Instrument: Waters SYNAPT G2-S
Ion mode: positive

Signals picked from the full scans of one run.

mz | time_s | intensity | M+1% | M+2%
202.135 | 789 | 3.5e2 | - | -
231.098 | 789 | 3.2e2 | - | -
441.297 | 789 | 2.4e2 | - | -
148.087 | 793 | 2.1e3 | - | -
361.146 | 793 | 1.6e3 | - | -
290.073 | 793 | 1.3e3 | - | -
139.914 | 793 | 1.2e3 | - | -
377.120 | 793 | 1.1e3 | - | -
185.115 | 793 | 1.0e3 | - | -
107.061 | 793 | 8.2e2 | - | -
177.113 | 793 | 8.0e2 | - | -
315.177 | 793 | 7.8e2 | - | -
249.048 | 793 | 6.7e2 | - | -
289.125 | 793 | 6.4e2 | - | -
376.217 | 793 | 5.1e2 | - | -
632.114 | 793 | 4.6e2 | - | -
123.941 | 793 | 4.5e2 | - | -
173.200 | 793 | 3.4e2 | - | -
179.128 | 793 | 3.4e2 | - | -
286.951 | 793 | 2.6e2 | - | -
371.161 | 796 | 2.0e3 | - | -
213.111 | 796 | 1.5e3 | - | -
100.112 | 796 | 9.6e2 | - | -
479.846 | 796 | 9.0e2 | - | -
166.097 | 796 | 8.5e2 | - | -
244.924 | 796 | 8.3e2 | - | -
464.860 | 796 | 7.9e2 | - | -
136.087 | 796 | 6.6e2 | - | -
819.777 | 796 | 6.2e2 | - | -
178.122 | 796 | 6.0e2 | - | -
311.255 | 796 | 5.4e2 | - | -
616.805 | 796 | 4.9e2 | - | -
231.121 | 796 | 4.9e2 | - | -
495.822 | 796 | 4.5e2 | - | -
380.897 | 796 | 4.3e2 | - | -
204.125 | 796 | 4.3e2 | - | -
783.743 | 796 | 4.3e2 | - | -
435.165 | 796 | 4.3e2 | - | -
414.269 | 796 | 3.8e2 | - | -
305.156 | 796 | 3.6e2 | - | -
291.863 | 796 | 3.2e2 | - | -
163.123 | 796 | 3.0e2 | - | -
192.124 | 796 | 2.8e2 | - | -
121.040 | 801 | 8.4e2 | - | -
190.097 | 801 | 7.4e2 | - | -
114.893 | 801 | 6.7e2 | - | -
121.967 | 805 | 1.1e3 | - | -
120.081 | 805 | 5.6e2 | - | -
156.078 | 805 | 3.1e2 | - | -
133.064 | 810 | 1.1e3 | - | -
215.903 | 810 | 6.5e2 | - | -
113.940 | 813 | 8.3e2 | - | -
115.979 | 813 | 6.6e2 | - | -
260.890 | 813 | 3.0e2 | - | -
116.974 | 818 | 1.2e3 | - | -
105.963 | 818 | 5.6e2 | - | -
155.961 | 818 | 3.4e2 | - | -
144.992 | 821 | 1.7e3 | - | -
140.962 | 821 | 5.5e2 | - | -
138.959 | 821 | 5.4e2 | - | -
412.764 | 821 | 3.7e2 | - | -
129.956 | 821 | 2.5e2 | - | -
137.947 | 821 | 1.8e2 | - | -
131.951 | 824 | 2.1e3 | - | -
201.887 | 824 | 1.6e3 | - | -
247.892 | 824 | 1.5e3 | - | -
111.969 | 824 | 1.1e3 | - | -
392.814 | 824 | 1.0e3 | - | -
217.860 | 824 | 9.8e2 | - | -
279.864 | 824 | 9.0e2 | - | -
219.898 | 824 | 7.6e2 | - | -
246.862 | 824 | 7.3e2 | - | -
160.964 | 824 | 7.1e2 | - | -
149.954 | 824 | 6.6e2 | - | -
100.932 | 824 | 6.6e2 | - | -
196.409 | 824 | 6.1e2 | - | -
139.963 | 824 | 5.6e2 | - | -
185.894 | 824 | 5.2e2 | - | -
260.884 | 824 | 4.1e2 | - | -
149.960 | 824 | 4.1e2 | - | -
173.870 | 824 | 3.8e2 | - | -
280.865 | 824 | 3.4e2 | - | -
235.874 | 824 | 3.2e2 | - | -
226.391 | 824 | 3.0e2 | - | -
259.893 | 824 | 2.6e2 | - | -
363.786 | 824 | 2.1e2 | - | -
102.457 | 824 | 2.1e2 | - | -
275.888 | 829 | 1.8e3 | - | -
124.956 | 829 | 1.7e3 | - | -
145.930 | 829 | 1.6e3 | - | -
303.883 | 829 | 1.6e3 | - | -
101.940 | 829 | 1.4e3 | - | -
135.992 | 829 | 1.2e3 | - | -
111.968 | 829 | 1.2e3 | - | -
276.884 | 829 | 1.1e3 | - | -
411.755 | 829 | 1.1e3 | - | -
453.783 | 829 | 8.9e2 | - | -
172.862 | 829 | 8.9e2 | - | -
186.956 | 829 | 8.3e2 | - | -
357.841 | 829 | 7.1e2 | - | -
136.462 | 829 | 6.6e2 | - | -
219.930 | 829 | 6.0e2 | - | -
174.877 | 829 | 5.6e2 | - | -
409.761 | 829 | 4.9e2 | - | -
408.787 | 829 | 4.7e2 | - | -
187.405 | 829 | 4.3e2 | - | -
210.939 | 829 | 3.9e2 | - | -
260.860 | 829 | 3.8e2 | - | -
124.977 | 829 | 3.8e2 | - | -
425.784 | 829 | 3.7e2 | - | -
348.887 | 829 | 3.6e2 | - | -
246.893 | 829 | 3.2e2 | - | -
335.855 | 829 | 3.1e2 | - | -
343.810 | 829 | 3.0e2 | - | -
321.886 | 829 | 3.0e2 | - | -
183.957 | 829 | 2.8e2 | - | -
154.990 | 829 | 2.7e2 | - | -
240.888 | 829 | 2.5e2 | - | -
201.863 | 829 | 2.4e2 | - | -
252.828 | 829 | 1.7e2 | - | -
170.981 | 829 | 1.6e2 | - | -
192.922 | 833 | 1.7e3 | - | -
192.948 | 833 | 1.6e3 | - | -
234.862 | 833 | 1.3e3 | - | -
193.930 | 833 | 6.3e2 | - | -
150.914 | 833 | 6.3e2 | - | -
127.974 | 833 | 6.2e2 | - | -
222.959 | 833 | 5.9e2 | - | -
177.901 | 833 | 5.6e2 | - | -
201.955 | 833 | 5.3e2 | - | -
367.825 | 833 | 5.2e2 | - | -
131.962 | 833 | 4.8e2 | - | -
188.937 | 833 | 4.7e2 | - | -
385.837 | 833 | 4.2e2 | - | -
295.836 | 833 | 4.1e2 | - | -
110.961 | 833 | 3.5e2 | - | -
232.865 | 833 | 3.4e2 | - | -
173.930 | 833 | 3.2e2 | - | -
270.886 | 833 | 2.8e2 | - | -
140.970 | 833 | 2.7e2 | - | -
114.935 | 833 | 2.6e2 | - | -
390.818 | 833 | 2.6e2 | - | -
116.927 | 833 | 2.5e2 | - | -
305.861 | 833 | 2.0e2 | - | -
479.742 | 833 | 1.4e2 | - | -
181.933 | 837 | 1.5e3 | - | -
218.867 | 837 | 1.1e3 | - | -
194.928 | 837 | 8.3e2 | - | -
322.889 | 837 | 8.1e2 | - | -
197.909 | 837 | 6.6e2 | - | -
173.982 | 837 | 5.1e2 | - | -
152.922 | 837 | 4.7e2 | - | -
177.967 | 837 | 4.6e2 | - | -
149.927 | 837 | 4.3e2 | - | -
274.889 | 837 | 3.9e2 | - | -
193.947 | 837 | 3.7e2 | - | -
153.920 | 837 | 3.0e2 | - | -
165.922 | 837 | 2.8e2 | - | -
261.906 | 837 | 2.4e2 | - | -
248.359 | 837 | 2.2e2 | - | -
156.994 | 837 | 1.9e2 | - | -
367.891 | 837 | 1.5e2 | - | -
234.942 | 841 | 3.8e2 | - | -
159.968 | 841 | 3.0e2 | - | -
301.890 | 841 | 2.5e2 | - | -
202.425 | 841 | 2.5e2 | - | -
194.951 | 841 | 2.4e2 | - | -
283.224 | 841 | 1.6e2 | - | -
238.942 | 841 | 1.5e2 | - | -
339.895 | 841 | 1.5e2 | - | -
270.907 | 845 | 4.9e2 | - | -
228.886 | 845 | 4.3e2 | - | -
166.934 | 845 | 3.3e2 | - | -
259.855 | 845 | 1.9e2 | - | -
287.913 | 849 | 3.8e2 | - | -
247.883 | 849 | 3.8e2 | - | -
269.874 | 849 | 3.5e2 | - | -
210.931 | 849 | 3.3e2 | - | -
192.932 | 849 | 3.1e2 | - | -
189.935 | 849 | 2.1e2 | - | -
263.904 | 849 | 1.8e2 | - | -
269.909 | 857 | 7.0e2 | - | -
180.919 | 857 | 2.9e2 | - | -
153.066 | 857 | 2.7e2 | - | -
220.923 | 857 | 2.2e2 | - | -
107.951 | 857 | 1.5e2 | - | -
197.901 | 860 | 4.5e2 | - | -
206.946 | 860 | 2.7e2 | - | -
161.096 | 860 | 1.6e2 | - | -
193.951 | 860 | 1.3e2 | - | -
285.881 | 865 | 4.5e2 | - | -
280.099 | 868 | 2.2e2 | - | -
408.822 | 868 | 1.4e2 | - | -
207.110 | 873 | 5.1e2 | - | -
288.919 | 873 | 3.0e2 | - | -
249.872 | 876 | 1.7e2 | - | -
246.864 | 880 | 1.9e2 | - | -
